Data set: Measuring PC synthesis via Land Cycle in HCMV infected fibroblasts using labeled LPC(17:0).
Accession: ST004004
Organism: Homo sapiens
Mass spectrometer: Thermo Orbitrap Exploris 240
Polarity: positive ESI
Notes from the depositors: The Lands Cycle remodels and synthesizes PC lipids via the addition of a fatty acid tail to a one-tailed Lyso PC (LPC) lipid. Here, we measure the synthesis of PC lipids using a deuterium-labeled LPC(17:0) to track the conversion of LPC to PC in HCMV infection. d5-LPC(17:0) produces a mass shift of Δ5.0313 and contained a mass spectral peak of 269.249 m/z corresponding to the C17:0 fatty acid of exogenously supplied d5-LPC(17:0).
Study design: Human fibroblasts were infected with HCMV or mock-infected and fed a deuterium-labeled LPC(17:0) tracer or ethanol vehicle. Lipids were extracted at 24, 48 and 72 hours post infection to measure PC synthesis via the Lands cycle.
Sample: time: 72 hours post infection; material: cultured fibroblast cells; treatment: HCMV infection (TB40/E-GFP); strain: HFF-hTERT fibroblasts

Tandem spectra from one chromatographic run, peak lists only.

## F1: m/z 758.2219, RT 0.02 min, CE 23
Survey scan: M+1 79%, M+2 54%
mz,relative abundance
94.1039,45
149.0450,164
167.0558,151
202.0889,68
221.0841,238
225.0432,115
239.0951,254
281.0511,428
295.1035,81
299.0617,999
313.1138,59
341.0202,116
355.0704,451
359.0287,391
382.7566,49
415.0365,497
429.0889,599
503.1071,575
758.2194,58

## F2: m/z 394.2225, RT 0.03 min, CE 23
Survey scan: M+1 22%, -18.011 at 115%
mz,relative abundance
53.0315,761
53.1776,864
53.7170,870
55.8622,792
63.5815,935
73.5140,858
93.4551,729
149.3925,999

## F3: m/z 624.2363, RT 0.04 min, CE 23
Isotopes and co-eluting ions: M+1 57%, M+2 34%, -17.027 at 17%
mz,relative abundance
73.2077,999
81.3784,820
92.5764,865
98.8881,828
106.3068,694
109.5823,841
118.4580,774
159.0242,676
187.5154,745
295.1037,702

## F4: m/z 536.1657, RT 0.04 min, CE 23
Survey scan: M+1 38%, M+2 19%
mz,relative abundance
89.1158,332
122.1217,321
231.1163,356
281.0522,683
299.0612,999
307.9019,297
415.0394,526
445.4357,373
457.1368,334
503.1051,571

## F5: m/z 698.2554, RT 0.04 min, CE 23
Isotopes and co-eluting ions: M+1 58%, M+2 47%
mz,relative abundance
221.0847,739
239.0955,710
261.8756,439
264.1041,586
295.1028,999
369.1203,787
383.2996,458
662.7690,520

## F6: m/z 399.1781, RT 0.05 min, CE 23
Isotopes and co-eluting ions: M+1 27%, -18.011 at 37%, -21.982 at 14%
mz,relative abundance
53.7636,29
63.5228,36
67.4793,32
81.3550,28
122.1532,35
125.6543,32
137.2843,32
169.6769,31
208.3308,35
213.1702,34
399.1778,999

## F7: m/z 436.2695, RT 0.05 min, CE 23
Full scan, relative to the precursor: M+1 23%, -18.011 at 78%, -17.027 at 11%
mz,relative abundance
154.0277,999
188.0932,852
198.8650,871
334.7032,868

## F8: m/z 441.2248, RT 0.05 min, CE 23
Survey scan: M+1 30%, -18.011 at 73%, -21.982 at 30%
mz,relative abundance
57.9380,57
87.9153,55
94.0721,56
111.1200,55
116.0291,55
413.7230,65
441.2241,999

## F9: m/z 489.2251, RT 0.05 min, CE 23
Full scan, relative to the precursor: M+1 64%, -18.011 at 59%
mz,relative abundance
61.8183,89
62.2114,100
66.6856,91
76.6295,97
111.7968,110
136.0647,103
169.5411,98
251.5084,94
316.5078,91
481.9976,122
489.2259,999

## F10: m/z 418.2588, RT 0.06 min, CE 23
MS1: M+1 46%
mz,relative abundance
64.9242,561
88.9780,660
89.9353,547
107.9477,505
162.0109,577
179.0873,523
202.0656,999
252.7533,554
366.9681,545

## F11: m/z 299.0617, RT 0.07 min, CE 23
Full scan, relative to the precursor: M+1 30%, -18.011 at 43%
mz,relative abundance
210.0561,419
222.8013,436
225.1264,563
299.0623,999

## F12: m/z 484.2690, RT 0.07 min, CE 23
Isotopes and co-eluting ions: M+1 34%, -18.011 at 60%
mz,relative abundance
80.0003,677
131.0785,711
136.1552,692
137.8457,653
222.8731,660
472.9012,696
484.2754,999

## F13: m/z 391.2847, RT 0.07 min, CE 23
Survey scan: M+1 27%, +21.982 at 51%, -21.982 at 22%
mz,relative abundance
70.0827,891
126.9015,999
184.0986,857
261.1878,821

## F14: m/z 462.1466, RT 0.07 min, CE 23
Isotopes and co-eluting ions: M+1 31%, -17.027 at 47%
mz,relative abundance
158.0198,999
191.8600,952
215.9114,856
286.2917,901
315.9861,857
366.0034,846

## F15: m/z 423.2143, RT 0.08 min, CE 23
mz,relative abundance
101.9211,100
104.9548,95
124.8724,93
198.9438,92
287.2507,98
329.2185,88
423.2144,999

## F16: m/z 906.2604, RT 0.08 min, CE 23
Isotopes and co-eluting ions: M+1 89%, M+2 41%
mz,relative abundance
173.9541,451
355.0705,999
359.0294,715
394.2229,467
410.9192,524
429.0889,688
592.0071,509

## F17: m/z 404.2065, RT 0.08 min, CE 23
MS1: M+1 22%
mz,relative abundance
91.9519,913
97.9273,845
114.0009,776
144.8319,859
150.1518,776
356.0388,820
372.1769,999
390.7350,841

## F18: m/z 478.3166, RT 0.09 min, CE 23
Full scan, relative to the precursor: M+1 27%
mz,relative abundance
70.2678,853
86.1837,827
92.9118,742
106.9390,817
107.5290,835
114.4955,803
134.6194,864
150.4785,999
179.2614,773
296.3829,818

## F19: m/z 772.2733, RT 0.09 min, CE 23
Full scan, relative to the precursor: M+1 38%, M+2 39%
mz,relative abundance
156.8270,592
202.0887,999
378.1407,712
666.1852,683

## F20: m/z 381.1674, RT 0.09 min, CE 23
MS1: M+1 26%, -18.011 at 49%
mz,relative abundance
58.9503,70
193.1317,62
212.8957,65
301.7206,75
381.1669,999

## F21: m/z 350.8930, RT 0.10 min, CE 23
mz,relative abundance
90.9766,999
100.0464,579
207.9465,695
237.1909,506

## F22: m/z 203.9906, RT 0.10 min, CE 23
mz,relative abundance
50.9040,138
128.9260,126
203.9904,999

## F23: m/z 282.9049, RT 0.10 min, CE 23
mz,relative abundance
58.9721,895
157.8333,890
207.1717,999

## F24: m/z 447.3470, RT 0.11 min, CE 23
mz,relative abundance
77.9528,999
123.2070,957
137.8438,815
147.0478,870
169.4259,925
197.3878,961
336.6351,877

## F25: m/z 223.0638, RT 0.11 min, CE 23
mz,relative abundance
65.0273,165
101.1076,172
101.1123,175
223.0638,999

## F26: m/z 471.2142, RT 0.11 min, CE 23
mz,relative abundance
69.0196,265
106.8439,242
123.8818,277
471.2145,999

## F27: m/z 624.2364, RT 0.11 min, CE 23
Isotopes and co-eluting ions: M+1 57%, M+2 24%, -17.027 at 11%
mz,relative abundance
76.9501,507
93.9545,607
102.9058,478
202.0657,999
240.7912,671
286.9439,663
362.3067,562
422.3666,500
440.1337,537
523.5015,558
617.1374,621

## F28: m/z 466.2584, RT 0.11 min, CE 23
mz,relative abundance
51.2308,842
77.8636,825
81.5199,770
95.0607,915
116.6712,861
250.3251,999
325.3565,858
373.0599,832

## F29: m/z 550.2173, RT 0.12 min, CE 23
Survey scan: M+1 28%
mz,relative abundance
90.8954,785
307.0480,999
400.4459,841
410.3288,767

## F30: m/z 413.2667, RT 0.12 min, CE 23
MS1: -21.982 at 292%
mz,relative abundance
78.0053,304
182.1390,235
299.1980,249
413.2661,999

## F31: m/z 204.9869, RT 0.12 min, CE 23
mz,relative abundance
47.9599,92
61.0141,101
88.9781,174
204.9870,999

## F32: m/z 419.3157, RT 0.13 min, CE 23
mz,relative abundance
141.1071,947
154.8951,790
345.0623,999
350.3690,913

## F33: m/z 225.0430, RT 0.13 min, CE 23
mz,relative abundance
51.3771,277
56.8093,297
61.2580,253
88.9781,298
93.3797,262
99.4165,285
100.2418,278
102.4205,262
119.4145,265
157.7428,296
162.7542,293
179.3333,319
194.6640,354
225.0426,999

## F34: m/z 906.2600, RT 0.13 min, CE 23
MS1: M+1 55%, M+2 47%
mz,relative abundance
107.9668,942
125.9420,999
191.9352,898
203.0712,891
207.1443,921
366.6812,784
430.5164,759
473.4982,808
528.6978,839

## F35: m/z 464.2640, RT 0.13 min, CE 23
mz,relative abundance
158.2009,999
171.1886,966
184.1111,808
205.9998,873
432.7819,996

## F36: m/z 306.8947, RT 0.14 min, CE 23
mz,relative abundance
51.6292,999
94.2993,925
123.6964,926
133.0531,854
143.2059,883
177.6801,852
178.0427,873
208.3955,842
239.1993,837

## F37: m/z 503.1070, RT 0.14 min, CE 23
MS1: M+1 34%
mz,relative abundance
100.0048,255
149.0453,376
204.1466,249
207.0473,289
208.0074,281
267.7260,259
281.0523,292
299.0615,999
382.3289,262
415.0349,754

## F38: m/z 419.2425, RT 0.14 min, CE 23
mz,relative abundance
72.9791,937
83.8649,920
92.9315,919
95.9489,821
148.0186,732
181.9921,805
233.8532,949
316.3164,945
376.8135,974
398.9652,910
400.0565,999

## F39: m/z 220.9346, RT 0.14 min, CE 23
mz,relative abundance
90.9767,999
95.8953,225
163.0139,223

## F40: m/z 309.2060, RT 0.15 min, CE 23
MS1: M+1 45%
mz,relative abundance
54.9015,999
138.9404,903
287.1866,850
294.9489,885
299.3191,993

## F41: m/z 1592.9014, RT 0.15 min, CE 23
mz,relative abundance
153.0052,744
153.0367,814
160.5749,920
201.8429,768
234.9214,851
268.0559,786
360.9067,999
520.5692,889
536.6685,795
1000.7975,900

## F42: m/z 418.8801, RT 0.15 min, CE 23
mz,relative abundance
98.0323,999
148.0580,891
265.0118,868
280.0269,799
292.1891,887

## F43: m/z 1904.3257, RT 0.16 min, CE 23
mz,relative abundance
216.3403,882
247.1494,921
248.4181,992
314.7203,999
422.7823,839
742.7744,848
785.6861,892
1114.0385,878
1211.4115,838
1457.4126,879
1680.6036,985

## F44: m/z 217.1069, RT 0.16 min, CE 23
mz,relative abundance
61.9310,166
83.0024,178
155.0704,445
217.1069,999

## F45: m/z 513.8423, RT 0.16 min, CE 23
mz,relative abundance
91.1082,843
130.9749,999
136.8222,813
243.1000,777
361.1088,813
399.4617,824
442.2415,845
447.3852,728

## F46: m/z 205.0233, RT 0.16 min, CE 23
mz,relative abundance
88.9782,118
195.0816,118
205.0231,999

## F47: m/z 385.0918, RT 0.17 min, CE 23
mz,relative abundance
170.0428,192
208.9560,151
350.1846,161
385.0915,999

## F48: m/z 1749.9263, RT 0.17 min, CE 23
mz,relative abundance
177.0490,501
184.5680,475
191.4253,450
202.0887,999
309.7326,531
420.0963,549
450.3712,494
558.8448,566
560.9059,532
783.0917,618
847.9301,562
906.8126,532
1032.6670,560
1606.0458,539

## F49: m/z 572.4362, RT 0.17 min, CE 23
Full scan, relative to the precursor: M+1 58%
mz,relative abundance
88.9782,891
146.9748,999
173.1022,831
269.0392,850

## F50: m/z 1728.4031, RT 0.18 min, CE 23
mz,relative abundance
158.9712,616
172.9334,621
173.4534,999
223.4790,685
265.3588,751
307.3393,738
309.3045,699
458.6489,583
1231.6210,801

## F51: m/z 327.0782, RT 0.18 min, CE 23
mz,relative abundance
77.9908,394
104.0294,323
105.0528,279
133.9313,345
239.1279,285
271.9442,253
327.0785,999
